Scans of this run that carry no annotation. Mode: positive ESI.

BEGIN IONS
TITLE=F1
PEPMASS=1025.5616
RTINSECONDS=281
183.1479 9
198.1232 10
211.1435 13
226.1179 58
227.1205 7
230.1133 4
323.1712 8
327.1653 9
328.1545 7
345.1757 100
346.1783 17
408.2634 6
436.2555 27
437.2568 6
452.2879 6
470.2420 5
555.3097 9
598.3031 6
697.3692 5
780.4265 9
781.4284 5
936.4788 6
END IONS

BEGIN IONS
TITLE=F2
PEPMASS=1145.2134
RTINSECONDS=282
169.0980 38
169.1311 26
183.1484 61
211.1445 48
217.1328 24
226.1177 100
233.1281 27
245.1315 26
268.1651 41
318.1450 26
324.2280 28
340.1631 38
367.2308 38
410.2370 47
437.2194 27
453.2419 27
473.2352 37
480.3200 23
566.3242 28
578.2980 27
1071.5573 31
1072.0591 44
END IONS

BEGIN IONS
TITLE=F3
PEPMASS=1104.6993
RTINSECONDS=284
169.0988 24
183.1492 47
211.1434 52
217.1326 23
226.1181 100
245.1290 33
268.1647 44
318.1439 33
340.1598 42
344.1952 23
367.2326 36
410.2387 56
453.2439 31
473.2386 42
566.3254 41
578.2958 24
973.4929 34
973.9996 42
974.5049 27
1071.5619 57
1072.0621 51
1072.5630 34
END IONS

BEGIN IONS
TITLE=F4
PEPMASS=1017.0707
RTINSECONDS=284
169.1333 100
183.1491 47
197.1290 51
205.1175 21
211.1450 41
226.1167 41
230.1112 22
280.1646 27
281.1682 21
282.1794 26
325.1896 44
340.1631 24
396.2236 45
426.2361 29
448.2289 22
509.3073 29
572.3266 31
592.3436 25
622.3865 23
705.4340 29
729.4066 25
818.5107 23
END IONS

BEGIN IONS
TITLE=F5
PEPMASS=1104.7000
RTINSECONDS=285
183.1481 63
198.1241 32
211.1435 60
217.1323 32
226.1180 100
233.1271 25
245.1265 30
268.1663 50
340.1622 55
344.1949 25
345.1783 27
367.2321 33
410.2381 45
437.2149 29
453.2461 41
473.2397 35
566.3287 31
973.5031 25
973.9986 26
1071.5518 42
1072.0559 50
1072.5549 25
END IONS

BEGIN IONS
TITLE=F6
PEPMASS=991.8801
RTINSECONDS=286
183.1488 10
198.1224 9
211.1441 10
226.1183 59
227.1210 6
230.1129 5
231.0994 6
248.1248 7
323.1691 7
327.1641 8
328.1516 9
345.1762 100
346.1801 16
408.2584 6
436.2547 25
437.2579 6
470.2422 5
555.3096 7
598.3007 6
697.3667 6
780.4231 10
835.4302 7
END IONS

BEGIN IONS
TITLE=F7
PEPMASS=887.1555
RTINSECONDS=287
110.0703 16
169.1331 13
183.1491 33
187.1443 100
188.1486 17
211.1437 48
215.1405 12
217.1322 51
226.1187 66
226.1541 15
245.1304 38
326.2059 16
339.2007 13
340.1801 11
507.2278 32
777.0870 13
777.4230 13
815.4406 52
815.7750 58
816.1096 34
816.4437 25
845.4149 12
END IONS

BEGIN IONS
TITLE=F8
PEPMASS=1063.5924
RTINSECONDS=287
183.1491 14
198.1211 10
211.1460 7
226.1176 53
227.1231 7
231.0964 5
245.1269 5
248.1195 7
260.1057 5
268.1629 5
324.2247 5
327.1613 11
339.1998 5
345.1770 100
346.1801 13
436.2535 22
437.2655 6
473.2345 5
555.3150 9
697.3682 6
780.4268 8
781.4272 10
END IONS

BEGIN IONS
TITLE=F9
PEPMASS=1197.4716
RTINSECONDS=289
183.1483 73
211.1448 51
226.1181 100
245.1284 32
268.1662 59
282.1799 40
318.1461 35
340.1628 54
367.2350 34
410.2395 69
437.2181 39
453.2473 34
465.2137 42
473.2417 54
566.3231 46
578.2936 40
584.3071 45
584.8064 46
683.3803 34
776.4647 35
889.5500 41
1167.6079 33
END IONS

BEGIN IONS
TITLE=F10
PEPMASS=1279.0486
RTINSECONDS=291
169.0953 24
183.1486 44
211.1439 39
226.1185 45
244.1643 47
268.1662 87
282.1801 43
367.2339 66
410.2390 100
411.2475 28
439.2546 34
453.2482 24
480.3151 44
566.3228 32
584.3044 26
682.3688 24
682.8666 24
776.4603 25
1016.5452 61
1017.5474 38
1167.6058 32
1168.6129 23
END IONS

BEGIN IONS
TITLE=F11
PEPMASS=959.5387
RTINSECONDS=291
169.0956 41
183.1487 99
211.1441 82
226.1179 100
229.1178 81
244.1664 53
268.1634 65
282.1797 38
326.1705 58
340.1617 98
367.2344 53
410.2392 76
411.2461 38
439.2538 60
453.2433 57
566.3226 45
584.3034 67
584.8076 60
734.8936 44
776.4680 65
889.5502 47
942.4995 53
END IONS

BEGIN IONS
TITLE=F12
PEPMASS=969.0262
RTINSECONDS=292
169.0964 19
169.1326 22
183.1490 100
201.1228 35
211.1407 39
226.1182 55
227.1021 15
229.1187 62
233.1285 20
244.1653 54
268.1627 18
326.1709 26
340.1668 15
340.1824 18
439.2488 14
453.2444 15
578.2980 18
584.3005 35
584.8080 26
585.3082 15
600.2641 14
942.4926 34
END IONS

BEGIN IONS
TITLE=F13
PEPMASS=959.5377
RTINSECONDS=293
169.0987 31
183.1477 72
201.1219 31
211.1438 100
226.1196 98
229.1174 44
244.1663 41
268.1665 54
282.1840 35
326.1725 54
340.1656 56
367.2321 51
410.2401 86
439.2549 52
453.2465 37
465.2146 32
578.3004 34
584.3037 64
677.3937 38
776.4637 47
889.5517 39
942.4928 45
END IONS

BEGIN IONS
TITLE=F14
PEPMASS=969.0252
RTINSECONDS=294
169.1316 40
183.1498 84
198.1245 25
201.1217 32
211.1422 57
226.1167 100
229.1180 71
244.1657 67
268.1612 24
318.1452 18
326.1716 45
340.1630 18
366.1388 18
411.2520 18
437.2231 18
439.2512 34
565.2964 19
578.2945 21
584.3079 54
584.8095 21
585.3050 29
942.4910 26
END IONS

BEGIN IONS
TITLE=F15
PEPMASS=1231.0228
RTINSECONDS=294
138.0529 4
159.0897 3
211.1418 5
226.1170 15
227.1022 9
295.1738 3
323.1704 18
324.1751 6
327.1631 5
339.2035 3
341.1799 9
436.2543 12
438.2336 100
439.2371 20
440.2491 6
511.2861 6
551.3110 5
598.3027 4
624.3694 8
1059.6119 5
1060.6222 3
1097.6078 5
END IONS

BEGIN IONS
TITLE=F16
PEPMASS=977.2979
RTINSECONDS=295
129.1018 21
138.0565 16
169.0951 23
183.1482 54
198.1233 18
204.0881 23
211.1425 69
226.1187 100
229.1169 29
244.1651 35
268.1631 29
282.1790 16
315.2003 16
326.1703 15
340.1652 24
367.2382 20
436.2545 30
438.2307 56
453.2441 28
578.2936 18
600.2789 16
677.3859 25
END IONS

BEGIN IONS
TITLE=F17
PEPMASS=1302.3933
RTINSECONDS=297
136.0792 15
138.0598 24
168.0656 25
183.1468 31
198.1255 20
204.0833 17
211.1422 24
226.1179 48
261.1196 16
268.1690 24
323.1695 35
340.1674 16
341.1819 40
410.2403 19
436.2516 22
438.2332 100
453.2501 31
454.2528 17
511.2872 14
598.2897 14
640.3707 16
1299.0507 15
END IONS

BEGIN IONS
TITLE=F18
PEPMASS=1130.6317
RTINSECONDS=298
138.0548 33
168.0654 23
183.1476 42
186.0760 15
198.1217 13
204.0851 33
211.1445 30
226.1179 100
244.1283 61
323.1700 28
327.1669 25
339.2018 18
366.1366 32
408.2607 13
436.2559 37
437.2545 13
458.2580 42
470.2459 15
511.2915 16
598.2911 13
624.3697 19
1059.6086 13
END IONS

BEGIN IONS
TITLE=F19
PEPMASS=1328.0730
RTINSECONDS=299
183.1495 29
198.1232 18
211.1423 50
226.1180 100
227.1080 14
282.1810 17
323.1795 16
339.1995 16
341.1815 70
342.1849 16
366.1371 20
367.2313 20
410.2368 30
422.2363 19
436.2548 41
511.2859 32
533.3026 18
624.3732 19
887.4700 21
1167.6019 16
1245.6500 20
1246.6525 15
END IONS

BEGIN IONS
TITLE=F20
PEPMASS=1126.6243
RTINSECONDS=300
183.1485 18
198.1232 9
211.1437 16
226.1178 64
244.1283 100
245.1340 13
309.1592 11
323.1717 22
354.1739 9
366.1377 11
436.2535 21
437.2565 12
470.2437 12
511.2863 11
533.3050 12
624.3713 9
697.3658 11
719.3842 9
887.4720 14
905.4888 14
946.5304 10
1059.6149 11
END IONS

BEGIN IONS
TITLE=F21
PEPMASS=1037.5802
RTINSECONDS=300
169.0956 13
169.1340 19
183.1490 43
187.1451 22
197.1306 13
198.1236 20
211.1436 32
217.1338 12
226.1182 100
226.1554 16
227.1082 13
245.1262 17
309.1523 15
323.1706 22
327.1653 17
354.1788 18
436.2570 25
453.2443 14
507.2242 13
598.3013 17
624.3658 13
697.3664 14
END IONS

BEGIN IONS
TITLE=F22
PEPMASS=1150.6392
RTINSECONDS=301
183.1485 16
198.1234 16
211.1425 17
226.1185 100
227.1195 16
244.1284 15
309.1531 8
323.1701 20
327.1627 9
341.1821 52
342.1846 14
436.2550 27
437.2567 9
440.2498 9
470.2375 8
511.2852 12
533.3113 10
598.3003 10
624.3670 11
719.3839 9
905.4850 19
906.4840 9
END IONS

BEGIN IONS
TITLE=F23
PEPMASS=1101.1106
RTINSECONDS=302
147.0761 8
183.1487 13
211.1442 12
226.1182 33
227.1199 6
244.1283 100
245.1304 18
309.1522 6
323.1723 20
408.2567 7
436.2539 15
452.2831 7
511.2849 11
533.3085 11
534.3083 7
624.3674 9
697.3667 6
788.4031 7
887.4796 11
905.4783 8
946.5291 6
1059.6128 10
END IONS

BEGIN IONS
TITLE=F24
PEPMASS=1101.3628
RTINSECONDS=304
147.0749 10
183.1483 8
198.1242 12
211.1443 18
212.1463 6
226.1182 32
227.1056 5
227.1214 7
244.1284 100
245.1290 7
323.1697 16
327.1627 10
436.2545 15
437.2567 7
511.2913 9
533.3138 5
624.3691 10
625.3736 6
887.4716 7
888.4780 6
905.4896 8
1059.6176 7
END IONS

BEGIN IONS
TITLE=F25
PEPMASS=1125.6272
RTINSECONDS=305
183.1478 12
198.1237 15
211.1435 13
226.1180 100
227.1194 9
244.1297 13
323.1695 18
341.1808 62
342.1822 12
345.1753 16
436.2542 22
440.2494 9
511.2868 14
598.3021 10
624.3689 10
887.4762 13
905.4907 17
906.4819 11
1059.6219 9
1060.6179 9
1097.1071 9
1097.6071 8
END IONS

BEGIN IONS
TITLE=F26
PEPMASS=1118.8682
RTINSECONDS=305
183.1501 28
187.1424 15
198.1238 12
211.1461 15
215.1390 11
217.1333 9
226.1189 97
227.1224 6
245.1299 7
257.1284 7
323.1694 15
327.1646 14
345.1776 100
346.1801 17
356.1948 6
408.2587 11
436.2549 45
437.2498 11
507.2203 16
555.3130 11
598.2964 11
780.4203 19
END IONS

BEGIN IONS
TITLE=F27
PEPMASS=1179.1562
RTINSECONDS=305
183.1481 18
198.1225 12
211.1432 17
226.1183 100
227.1209 10
309.1529 8
323.1716 19
339.2036 10
341.1817 74
342.1846 14
436.2549 26
470.2395 9
511.2880 15
533.3096 10
598.3011 12
624.3712 14
887.4742 14
905.4865 15
906.4969 9
946.5369 9
1059.6178 12
1060.6252 11
END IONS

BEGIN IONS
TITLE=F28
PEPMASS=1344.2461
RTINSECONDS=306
226.1186 15
227.1043 4
268.1294 9
286.1385 4
323.1701 18
324.1708 4
341.1834 9
371.2276 3
381.2128 7
399.2246 8
436.2537 4
438.2338 100
439.2375 20
440.2420 8
511.2860 4
551.3167 3
598.3012 3
624.3715 7
1059.6282 5
1060.6152 5
1292.7142 3
1293.0468 3
END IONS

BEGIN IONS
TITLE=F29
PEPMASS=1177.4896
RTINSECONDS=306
183.1489 10
198.1238 11
211.1430 13
226.1188 100
227.1229 9
309.1571 11
323.1715 20
327.1653 8
341.1812 58
342.1851 17
408.2577 7
436.2531 27
470.2460 7
511.2833 18
533.3128 11
598.2977 9
624.3659 12
887.4799 11
905.4822 18
906.4897 9
1059.6246 14
1060.6259 9
END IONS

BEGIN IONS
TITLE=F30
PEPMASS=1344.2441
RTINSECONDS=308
183.1527 5
211.1432 4
226.1194 23
268.1276 5
286.1398 7
323.1709 16
327.1713 4
341.1809 9
381.2118 9
399.2270 6
436.2515 9
438.2334 100
439.2373 21
440.2441 6
511.2857 4
551.3181 4
598.3047 4
624.3785 6
946.5360 3
1059.6119 5
1060.6166 4
1293.0403 4
END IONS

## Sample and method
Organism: Homo sapiens
Instrument: maXis
Material: breast milk
Clinical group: healthy
Method: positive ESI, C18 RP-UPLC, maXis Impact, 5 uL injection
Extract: methanol-water (4:1)
Tags: breast milk, GNPS, SEED CMI
MassIVE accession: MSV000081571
